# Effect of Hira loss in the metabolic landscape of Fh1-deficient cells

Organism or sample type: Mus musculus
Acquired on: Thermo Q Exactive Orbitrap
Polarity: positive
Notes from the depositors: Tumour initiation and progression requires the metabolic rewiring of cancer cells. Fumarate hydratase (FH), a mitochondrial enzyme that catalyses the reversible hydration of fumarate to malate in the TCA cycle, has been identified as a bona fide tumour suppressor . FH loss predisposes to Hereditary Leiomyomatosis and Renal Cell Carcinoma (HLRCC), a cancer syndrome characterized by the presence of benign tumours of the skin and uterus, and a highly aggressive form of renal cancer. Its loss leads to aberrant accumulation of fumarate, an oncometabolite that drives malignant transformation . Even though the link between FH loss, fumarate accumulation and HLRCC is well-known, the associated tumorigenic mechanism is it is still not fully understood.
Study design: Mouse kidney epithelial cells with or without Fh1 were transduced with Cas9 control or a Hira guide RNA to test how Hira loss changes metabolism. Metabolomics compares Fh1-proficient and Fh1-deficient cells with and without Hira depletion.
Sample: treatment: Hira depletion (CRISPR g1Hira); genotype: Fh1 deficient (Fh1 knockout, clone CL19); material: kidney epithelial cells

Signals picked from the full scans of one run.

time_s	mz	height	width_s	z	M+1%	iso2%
429	438.178	2.7e5	6	-	-	-
429	308.090	2.3e5	14	-	-	-
431	178.122	7.1e5	23	-	-	-
431	369.212	2.1e5	10	-	-	-
432	79.006	2.6e5	8	-	-	-
433	212.062	2.5e5	20	-	-	-
433	212.014	2.2e5	13	-	-	-
434	79.450	2.8e5	9	-	-	-
436	212.131	2.3e5	9	-	-	-
439	98.984	2.6e5	10	-	-	-
440	144.102	1.1e6	21	-	-	-
447	88.076	7.5e5	20	-	-	-
447	79.672	2.3e5	13	-	-	-
451	124.039	2.0e5	41	-	-	-
454	553.058	1.0e6	26	-	-	-
454	606.060	2.9e5	30	-	-	-
454	604.063	2.1e5	17	-	-	-
454	500.053	2.0e5	14	-	-	-
455	608.057	2.6e5	20	-	-	-
455	150.058	2.6e5	39	-	-	-
455	557.051	2.0e5	9	-	-	-
456	165.076	3.9e5	21	-	-	-
458	183.086	1.5e6	21	-	-	-
458	498.056	2.3e5	23	-	-	-
458	549.063	2.0e5	15	-	-	-
459	714.063	1.8e6	26	-	-	-
459	452.044	2.5e5	36	-	-	-
459	654.070	2.0e5	10	-	-	-
459	197.092	2.0e5	24	-	-	-
460	552.059	1.5e6	23	-	-	-
460	503.050	1.4e6	36	-	-	-
460	554.056	1.2e6	26	-	-	-
460	442.059	1.1e6	36	-	-	-
460	605.061	1.1e6	30	-	-	-
460	495.062	1.0e6	37	-	-	-
460	607.058	1.0e6	30	-	-	-
460	658.065	1.0e6	26	-	-	-
460	551.060	8.0e5	24	-	-	-
460	603.064	6.1e5	34	-	-	-
460	556.053	5.2e5	23	-	-	-
